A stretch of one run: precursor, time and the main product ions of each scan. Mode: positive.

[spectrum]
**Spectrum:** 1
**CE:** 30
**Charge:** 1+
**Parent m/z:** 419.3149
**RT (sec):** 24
# Ion m/z,Intensity
57.071,43
71.086,100
72.090,4
85.102,52
86.105,2
149.023,80
150.027,3
167.033,3

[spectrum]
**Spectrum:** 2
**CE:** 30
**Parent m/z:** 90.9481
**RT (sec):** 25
# Ion m/z,Intensity
55.935,15
60.045,14
72.082,50
72.938,100
90.948,71

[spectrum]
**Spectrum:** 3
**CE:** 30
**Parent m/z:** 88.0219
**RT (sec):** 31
# Ion m/z,Intensity
56.050,4
69.071,3
70.066,100
72.999,7

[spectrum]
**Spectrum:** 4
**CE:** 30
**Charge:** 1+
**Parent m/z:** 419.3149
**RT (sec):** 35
# Ion m/z,Intensity
57.071,42
69.890,5
71.086,100
72.089,2
85.102,49
149.023,84
150.027,2
167.035,3

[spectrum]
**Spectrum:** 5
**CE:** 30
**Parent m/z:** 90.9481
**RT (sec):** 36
# Ion m/z,Intensity
55.055,7
55.935,18
60.045,12
72.082,38
72.938,100
73.049,7
90.948,46

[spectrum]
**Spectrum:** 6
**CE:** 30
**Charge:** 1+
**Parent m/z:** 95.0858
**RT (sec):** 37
# Ion m/z,Intensity
55.055,20
67.055,58
95.087,100

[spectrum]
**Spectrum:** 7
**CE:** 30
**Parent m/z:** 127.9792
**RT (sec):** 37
# Ion m/z,Intensity
55.055,51
59.051,28
74.087,29
79.055,44
81.071,71
83.086,100
84.081,35
85.052,33
109.029,49
113.964,39

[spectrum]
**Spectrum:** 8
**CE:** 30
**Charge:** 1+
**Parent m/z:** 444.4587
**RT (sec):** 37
# Ion m/z,Intensity
56.053,29
57.071,55
62.991,47
71.086,66
75.027,27
85.102,71
93.037,31
95.017,50
96.996,63
107.904,31
117.074,87
131.090,49
135.083,42
152.057,42
175.116,53
283.282,49
301.290,68
357.354,100

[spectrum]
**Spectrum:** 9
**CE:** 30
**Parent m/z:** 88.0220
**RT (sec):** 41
# Ion m/z,Intensity
56.051,4
60.045,2
68.050,2
69.071,2
70.066,100
72.999,9

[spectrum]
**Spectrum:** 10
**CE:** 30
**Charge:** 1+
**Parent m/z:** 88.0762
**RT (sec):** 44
# Ion m/z,Intensity
56.050,1
68.050,1
70.066,24
72.999,2
88.076,100

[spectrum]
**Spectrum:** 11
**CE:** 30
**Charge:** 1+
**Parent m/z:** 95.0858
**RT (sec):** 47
# Ion m/z,Intensity
55.055,16
67.055,78
71.000,24
93.071,12
95.086,100

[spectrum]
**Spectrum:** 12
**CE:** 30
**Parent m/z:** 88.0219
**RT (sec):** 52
# Ion m/z,Intensity
56.050,3
68.050,2
69.071,3
70.066,100
72.999,7

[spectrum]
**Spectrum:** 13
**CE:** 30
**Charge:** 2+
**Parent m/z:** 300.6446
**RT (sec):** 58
# Ion m/z,Intensity
57.071,16
71.086,21
74.061,25
75.027,8
85.102,12
86.061,41
98.061,13
110.060,10
117.074,12
158.082,17
176.092,63
221.124,9
246.121,10
263.146,100
264.149,10
407.191,43
425.201,60
426.201,8

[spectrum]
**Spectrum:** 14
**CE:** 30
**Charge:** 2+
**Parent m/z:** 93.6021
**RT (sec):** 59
# Ion m/z,Intensity
56.050,4
57.058,49
57.560,3
58.066,21
70.066,8
70.294,5
71.074,100
71.576,9
72.082,27
84.081,18
85.089,11
112.112,28
113.116,2

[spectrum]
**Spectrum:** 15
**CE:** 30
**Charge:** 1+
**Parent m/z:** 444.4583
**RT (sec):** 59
# Ion m/z,Intensity
57.071,61
62.990,48
71.086,55
75.027,65
85.102,62
93.037,30
95.017,48
96.997,26
117.073,52
131.090,27
175.116,32
225.042,29
283.282,54
301.290,100
357.354,98

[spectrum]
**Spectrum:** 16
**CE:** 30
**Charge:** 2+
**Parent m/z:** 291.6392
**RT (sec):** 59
# Ion m/z,Intensity
69.498,29
74.061,22
86.061,41
98.061,16
110.061,7
158.082,15
176.091,42
232.924,17
246.121,10
247.179,8
250.933,10
253.880,9
256.136,7
263.146,61
365.169,13
390.163,9
407.191,100
408.190,11

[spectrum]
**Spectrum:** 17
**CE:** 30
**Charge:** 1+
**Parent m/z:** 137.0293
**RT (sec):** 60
# Ion m/z,Intensity
68.983,27
71.074,44
74.954,65
81.071,38
84.081,36
86.994,35
90.948,94
95.086,25
101.009,35
119.019,100

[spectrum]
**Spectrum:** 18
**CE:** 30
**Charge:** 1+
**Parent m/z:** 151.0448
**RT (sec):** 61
# Ion m/z,Intensity
56.943,6
68.983,23
72.938,9
74.954,9
86.993,36
87.994,2
88.969,25
90.948,8
101.009,52
102.948,3
104.963,36
114.988,28
119.019,100
120.020,6
122.974,3
132.998,50
134.000,3
137.029,10

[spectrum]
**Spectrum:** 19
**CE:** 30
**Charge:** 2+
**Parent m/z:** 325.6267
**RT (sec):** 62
# Ion m/z,Intensity
74.061,44
98.061,18
158.082,26
173.073,14
176.091,44
179.587,34
182.066,22
185.071,15
186.081,26
187.069,13
206.079,16
215.082,30
263.147,100
296.909,18
303.124,23
333.151,17
350.939,13
371.152,55

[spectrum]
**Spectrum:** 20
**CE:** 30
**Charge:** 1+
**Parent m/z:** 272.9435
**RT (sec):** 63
# Ion m/z,Intensity
90.978,100
204.958,4

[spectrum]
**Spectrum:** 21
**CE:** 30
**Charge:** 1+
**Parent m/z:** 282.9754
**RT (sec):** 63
# Ion m/z,Intensity
57.071,13
61.011,5
69.071,4
71.086,8
73.047,4
75.027,4
81.071,4
83.086,4
90.978,12
93.038,3
95.086,4
97.102,4
109.101,4
168.148,37
169.152,5
214.139,100
215.141,25
216.139,5

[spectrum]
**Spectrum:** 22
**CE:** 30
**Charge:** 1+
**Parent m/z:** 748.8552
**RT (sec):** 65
# Ion m/z,Intensity
90.977,45
158.964,47
204.956,8
226.953,100
272.946,71
273.946,8
340.932,9
408.919,3

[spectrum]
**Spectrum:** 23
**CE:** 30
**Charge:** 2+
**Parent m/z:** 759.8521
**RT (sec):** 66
# Ion m/z,Intensity
158.964,24
216.924,47
226.953,100
284.912,3
294.939,5
352.898,24
362.928,10
420.883,5
452.813,5
458.866,4
482.832,5
486.810,14
520.806,3
526.845,8
550.813,3
594.838,6
680.740,4
748.734,7

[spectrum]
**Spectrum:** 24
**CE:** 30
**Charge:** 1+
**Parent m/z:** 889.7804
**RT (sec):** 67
# Ion m/z,Intensity
80.948,100
82.946,35
90.977,98
96.922,50
98.919,21
106.952,12
112.896,33
114.894,12
158.963,44
191.076,10
216.924,36
218.919,26
226.953,63
466.752,13
526.707,17
534.744,22
536.731,16
594.691,21

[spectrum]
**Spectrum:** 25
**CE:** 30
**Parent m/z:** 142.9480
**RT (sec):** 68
# Ion m/z,Intensity
56.787,8
58.116,9
69.361,10
109.491,10
124.938,100
130.577,9
134.468,9
142.949,62

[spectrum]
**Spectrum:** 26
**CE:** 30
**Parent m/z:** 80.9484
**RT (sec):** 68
# Ion m/z,Intensity
63.657,1
71.027,2
75.782,1
80.948,100

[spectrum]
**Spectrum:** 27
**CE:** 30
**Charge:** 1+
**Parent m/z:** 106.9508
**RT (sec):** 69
# Ion m/z,Intensity
60.045,100
80.491,95
84.550,74

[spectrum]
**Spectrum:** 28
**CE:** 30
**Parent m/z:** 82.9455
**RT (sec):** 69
# Ion m/z,Intensity
61.070,1
75.126,1
77.276,1
82.946,100

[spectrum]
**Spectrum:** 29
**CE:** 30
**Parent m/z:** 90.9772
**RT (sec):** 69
# Ion m/z,Intensity
57.278,89
58.358,100
70.114,90
74.455,88
84.515,94

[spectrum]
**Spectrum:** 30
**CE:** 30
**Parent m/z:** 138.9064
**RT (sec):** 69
# Ion m/z,Intensity
71.138,5
80.948,100

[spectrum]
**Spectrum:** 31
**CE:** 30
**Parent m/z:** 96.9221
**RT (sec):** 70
# Ion m/z,Intensity
65.130,4
70.684,15
70.905,4
82.840,4
96.922,100

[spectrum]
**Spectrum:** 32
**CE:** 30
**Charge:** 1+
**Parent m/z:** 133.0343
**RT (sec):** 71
# Ion m/z,Intensity
51.138,45
70.609,100
73.802,36
86.993,44
121.573,32

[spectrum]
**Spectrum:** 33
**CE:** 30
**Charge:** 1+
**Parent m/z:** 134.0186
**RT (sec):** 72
# Ion m/z,Intensity
52.032,9
74.025,100
88.040,62
116.034,12
125.893,9

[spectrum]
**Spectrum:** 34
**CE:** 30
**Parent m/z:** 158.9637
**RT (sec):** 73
# Ion m/z,Intensity
72.045,12
80.948,10
82.946,11
90.977,100
98.919,5
102.092,4
114.055,5
141.147,5

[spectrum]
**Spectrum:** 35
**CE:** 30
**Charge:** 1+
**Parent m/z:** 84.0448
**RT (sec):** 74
# Ion m/z,Intensity
53.003,1
55.055,1
56.050,38
57.035,1
84.045,100

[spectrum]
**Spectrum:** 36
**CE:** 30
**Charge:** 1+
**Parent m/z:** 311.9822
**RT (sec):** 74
# Ion m/z,Intensity
80.949,3
164.930,100
191.041,7
192.024,8
214.006,21

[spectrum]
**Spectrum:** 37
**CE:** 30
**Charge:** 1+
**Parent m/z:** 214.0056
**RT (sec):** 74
# Ion m/z,Intensity
96.922,2
98.919,1
124.938,3
141.001,2
142.948,1
158.027,1
159.995,1
195.996,2
214.006,100

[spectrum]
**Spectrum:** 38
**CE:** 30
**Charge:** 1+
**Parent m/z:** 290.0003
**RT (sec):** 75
# Ion m/z,Intensity
62.983,5
124.938,5
142.949,68
169.985,17
174.014,11
174.998,6
191.041,11
192.024,100
193.028,3

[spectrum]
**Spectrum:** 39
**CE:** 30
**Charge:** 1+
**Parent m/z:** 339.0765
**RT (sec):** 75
# Ion m/z,Intensity
62.983,3
104.107,4
142.949,75
158.922,10
164.029,3
164.930,36
169.985,5
174.013,8
174.998,4
180.904,11
186.912,3
191.041,9
192.024,100
193.028,4
214.006,5
221.018,6
244.869,17
280.094,6

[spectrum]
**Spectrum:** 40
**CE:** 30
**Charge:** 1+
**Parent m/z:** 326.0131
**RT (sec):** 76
# Ion m/z,Intensity
86.097,4
98.985,3
104.108,5
142.949,5
146.982,40
164.029,4
168.964,5
180.904,3
206.057,100
207.060,3
228.036,4

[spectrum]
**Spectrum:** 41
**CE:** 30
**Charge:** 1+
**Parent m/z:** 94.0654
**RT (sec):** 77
# Ion m/z,Intensity
53.039,7
65.986,3
67.055,9
91.055,4
94.066,100

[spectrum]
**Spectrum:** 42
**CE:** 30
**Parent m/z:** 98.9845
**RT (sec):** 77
# Ion m/z,Intensity
80.975,2
98.985,100

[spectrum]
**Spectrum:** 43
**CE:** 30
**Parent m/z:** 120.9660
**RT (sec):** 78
# Ion m/z,Intensity
56.050,59
74.061,100
102.055,27

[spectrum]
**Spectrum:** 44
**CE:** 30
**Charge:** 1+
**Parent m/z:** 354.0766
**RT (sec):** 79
# Ion m/z,Intensity
104.993,8
132.078,8
132.988,55
160.035,11
164.930,17
172.034,5
180.904,32
191.041,16
192.024,100
216.024,10
226.069,6
234.034,7
244.079,21
246.036,5
264.047,14
266.877,14
336.065,12
354.077,28

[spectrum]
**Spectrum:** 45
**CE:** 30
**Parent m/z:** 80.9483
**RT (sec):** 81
# Ion m/z,Intensity
53.039,3
63.007,3
63.999,2
65.002,2
65.995,11
79.055,6
80.948,100

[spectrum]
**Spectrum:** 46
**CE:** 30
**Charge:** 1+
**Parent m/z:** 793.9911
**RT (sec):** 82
# Ion m/z,Intensity
164.930,13
244.898,15
266.878,43
328.015,12
338.899,19
358.929,37
368.011,28
380.909,23
447.979,18
449.928,15
469.962,20
470.961,41
492.940,100
541.982,18
562.005,25
631.033,31
674.038,42
696.021,54

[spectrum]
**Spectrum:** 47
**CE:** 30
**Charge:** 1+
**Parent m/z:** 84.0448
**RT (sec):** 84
# Ion m/z,Intensity
53.003,1
55.055,2
56.050,22
57.035,1
84.045,100

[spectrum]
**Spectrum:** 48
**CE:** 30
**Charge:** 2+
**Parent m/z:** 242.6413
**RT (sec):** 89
# Ion m/z,Intensity
84.081,23
88.040,85
116.034,16
134.046,50
153.613,49
176.123,14
185.129,76
185.629,14
197.644,22
233.637,15
234.129,21
240.170,39
242.642,100
306.216,35
334.215,27
351.239,37
369.247,40
370.252,9

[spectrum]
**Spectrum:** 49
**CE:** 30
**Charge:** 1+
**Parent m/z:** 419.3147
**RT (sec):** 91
# Ion m/z,Intensity
57.071,41
71.086,100
72.089,3
85.102,56
127.148,2
149.023,80
150.027,4
167.033,4
200.974,2
287.961,5
401.989,9

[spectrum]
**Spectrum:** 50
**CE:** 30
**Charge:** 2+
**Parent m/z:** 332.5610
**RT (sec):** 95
# Ion m/z,Intensity
97.029,14
123.056,100
124.059,5
136.063,75
137.067,3
232.085,4
348.071,11
428.036,7

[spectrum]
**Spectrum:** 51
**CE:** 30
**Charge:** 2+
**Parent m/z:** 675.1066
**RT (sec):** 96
# Ion m/z,Intensity
97.029,13
136.062,100
137.066,5
200.933,27
216.988,9
232.084,26
250.094,42
296.953,45
314.962,29
348.069,15
428.033,96
429.044,10
450.020,95
451.027,11
524.058,18
542.065,5
546.038,6
564.055,10

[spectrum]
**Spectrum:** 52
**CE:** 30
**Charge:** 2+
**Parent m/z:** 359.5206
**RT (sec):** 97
# Ion m/z,Intensity
57.071,3
70.066,4
71.086,4
97.029,3
123.056,100
124.059,5
136.062,8
201.031,8
278.077,4
312.061,4
313.046,4
330.075,14
367.924,8
383.981,3
401.989,9
481.958,29
482.962,4
499.972,3

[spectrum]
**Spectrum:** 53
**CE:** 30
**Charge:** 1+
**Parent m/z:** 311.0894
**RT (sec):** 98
# Ion m/z,Intensity
76.022,39
78.018,100
84.045,24
118.013,11
130.050,28
144.028,6
146.007,17
162.022,17
163.025,8
164.017,83
165.021,10
172.023,6
179.048,10
180.053,6
181.042,50
182.048,7
235.053,20
247.054,7

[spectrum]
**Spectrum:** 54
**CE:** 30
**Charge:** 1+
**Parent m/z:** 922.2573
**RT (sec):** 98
# Ion m/z,Intensity
76.022,7
130.049,2
162.022,14
179.049,75
233.059,20
245.059,2
290.081,2
291.061,2
308.089,100
309.092,6

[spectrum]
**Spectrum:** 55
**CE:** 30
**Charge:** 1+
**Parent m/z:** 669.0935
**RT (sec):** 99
# Ion m/z,Intensity
76.023,14
130.050,4
162.022,24
179.049,74
215.048,4
233.059,22
250.977,3
258.982,13
286.980,19
290.081,7
308.090,36
310.011,4
325.991,4
330.074,5
343.998,35
362.012,100
363.014,9
380.022,29

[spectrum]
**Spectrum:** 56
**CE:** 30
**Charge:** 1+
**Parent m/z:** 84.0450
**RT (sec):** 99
# Ion m/z,Intensity
55.055,3
56.050,20
57.035,1
84.045,100

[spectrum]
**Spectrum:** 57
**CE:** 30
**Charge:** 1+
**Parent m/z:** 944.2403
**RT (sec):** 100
# Ion m/z,Intensity
179.050,2
201.031,3
308.090,3
330.075,100
331.079,6
352.058,4

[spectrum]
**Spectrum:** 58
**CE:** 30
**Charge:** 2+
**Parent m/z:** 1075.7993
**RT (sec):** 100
# Ion m/z,Intensity
162.022,10
179.049,33
233.059,10
308.089,100
309.092,9

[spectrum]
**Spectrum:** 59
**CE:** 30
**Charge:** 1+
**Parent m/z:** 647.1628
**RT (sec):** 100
# Ion m/z,Intensity
76.022,22
130.051,8
131.046,6
162.022,37
179.049,100
180.052,6
181.060,5
193.027,12
211.037,15
233.059,33
245.058,4
256.093,6
265.047,4
291.061,6
308.089,41
309.093,6
322.073,8
340.080,5

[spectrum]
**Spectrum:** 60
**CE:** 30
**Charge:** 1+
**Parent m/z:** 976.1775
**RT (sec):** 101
# Ion m/z,Intensity
76.022,5
162.022,10
179.049,50
233.060,14
258.982,3
264.100,8
286.980,7
290.081,8
308.090,59
309.092,5
317.014,3
330.075,5
343.998,14
361.010,5
362.013,100
363.015,8
380.022,32
381.022,3

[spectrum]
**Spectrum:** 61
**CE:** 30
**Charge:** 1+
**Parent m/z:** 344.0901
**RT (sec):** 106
# Ion m/z,Intensity
188.925,1
197.039,1
210.945,1
223.054,1
225.071,1
228.957,1
241.066,1
256.950,1
269.058,8
270.061,1
280.076,1
298.087,1
326.079,20
327.082,2
344.089,100

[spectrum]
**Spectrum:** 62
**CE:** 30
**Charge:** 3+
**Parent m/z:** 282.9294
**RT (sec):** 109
# Ion m/z,Intensity
59.032,6
70.104,7
71.086,15
75.027,7
83.086,7
85.102,10
95.086,7
97.102,6
121.101,7
202.964,6
209.937,7
218.913,100
236.923,24
247.241,6
264.964,12
265.252,6
268.890,10
282.929,12

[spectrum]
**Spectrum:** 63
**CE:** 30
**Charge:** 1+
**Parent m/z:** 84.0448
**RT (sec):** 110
# Ion m/z,Intensity
55.055,3
56.050,22
71.953,1
84.045,100

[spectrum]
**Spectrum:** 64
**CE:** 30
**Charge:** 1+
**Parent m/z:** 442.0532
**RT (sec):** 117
# Ion m/z,Intensity
130.050,5
155.973,3
177.033,2
239.013,28
267.006,36
268.010,3
285.017,100
286.019,7
313.010,51
314.015,5

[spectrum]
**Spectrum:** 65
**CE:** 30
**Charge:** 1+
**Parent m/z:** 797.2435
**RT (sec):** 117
# Ion m/z,Intensity
152.032,100
153.035,3
281.074,16

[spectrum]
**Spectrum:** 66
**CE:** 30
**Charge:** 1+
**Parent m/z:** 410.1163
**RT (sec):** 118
# Ion m/z,Intensity
57.071,4
84.046,6
119.053,5
130.051,7
133.069,6
136.063,7
147.084,3
152.032,23
208.954,3
233.060,3
235.941,13
252.954,4
253.069,3
253.953,57
281.948,100
297.263,11
298.263,4
299.956,5

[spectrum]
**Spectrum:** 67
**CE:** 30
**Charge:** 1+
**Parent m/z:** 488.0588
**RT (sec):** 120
# Ion m/z,Intensity
84.046,14
118.107,9
128.173,12
130.050,20
136.063,10
150.941,11
156.065,33
178.142,11
184.061,14
201.980,11
229.976,23
267.006,18
285.016,87
313.010,100
313.325,11
397.366,12
477.058,11

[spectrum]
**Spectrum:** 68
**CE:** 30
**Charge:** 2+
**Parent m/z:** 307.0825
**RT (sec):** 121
# Ion m/z,Intensity
76.040,25
84.045,91
130.049,100
131.045,6
140.017,6
142.050,6
162.022,15
177.033,31
179.049,28
199.071,6
209.005,8
211.020,9
231.045,39
233.060,9
235.022,19
243.044,13
257.075,11
355.072,17

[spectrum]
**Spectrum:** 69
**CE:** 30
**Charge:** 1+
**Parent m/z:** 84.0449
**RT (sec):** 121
# Ion m/z,Intensity
53.003,1
55.055,1
56.050,32
84.045,100

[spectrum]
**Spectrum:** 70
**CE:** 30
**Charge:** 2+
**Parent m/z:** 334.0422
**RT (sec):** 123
# Ion m/z,Intensity
76.040,37
84.045,100
130.050,93
142.033,16
145.061,14
155.082,10
170.027,13
211.070,15
231.045,50
258.982,14
286.981,11
288.067,25
290.955,16
318.951,11
328.020,10
359.996,52
362.014,23
378.007,14

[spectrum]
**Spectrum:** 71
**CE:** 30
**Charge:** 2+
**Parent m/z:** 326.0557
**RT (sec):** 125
# Ion m/z,Intensity
76.040,15
84.045,42
98.985,100
130.050,38
174.993,31
181.061,23
211.070,12
233.026,14
239.022,25
257.075,46
261.538,18
294.541,16
303.545,8
312.051,24
344.022,41
346.034,12
362.032,13
378.014,31

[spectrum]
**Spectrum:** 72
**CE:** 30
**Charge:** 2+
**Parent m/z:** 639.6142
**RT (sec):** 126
# Ion m/z,Intensity
136.063,10
177.032,27
199.072,11
209.006,10
211.021,10
231.044,75
235.023,20
288.067,26
317.014,19
355.071,100
356.076,13
359.996,11
361.002,19
362.013,17
409.084,25
484.122,22
538.125,13
667.085,20

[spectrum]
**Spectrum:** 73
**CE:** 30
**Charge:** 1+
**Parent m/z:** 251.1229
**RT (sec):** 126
# Ion m/z,Intensity
57.071,8
59.050,7
62.061,100
69.071,8
74.061,4
98.985,24
102.055,26
111.118,5
130.050,5
152.047,4
160.899,4
169.062,6
186.022,21
187.026,9
191.179,6
204.032,8
233.060,4
248.199,4

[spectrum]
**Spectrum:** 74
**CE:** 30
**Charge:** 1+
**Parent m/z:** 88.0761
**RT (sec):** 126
# Ion m/z,Intensity
56.051,1
60.045,1
69.071,1
70.066,25
72.045,1
72.999,2
88.076,100

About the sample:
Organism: Homo sapiens
Instrument: Agilent 6545 QTOF
Preparation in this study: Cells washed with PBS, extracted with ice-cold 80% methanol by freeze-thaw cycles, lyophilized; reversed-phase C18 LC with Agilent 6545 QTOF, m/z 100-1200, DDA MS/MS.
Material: breast cancer cells
Strain: MDA-MB-231
Extract: 80% methanol
Genotype: control (empty vector)
Sample: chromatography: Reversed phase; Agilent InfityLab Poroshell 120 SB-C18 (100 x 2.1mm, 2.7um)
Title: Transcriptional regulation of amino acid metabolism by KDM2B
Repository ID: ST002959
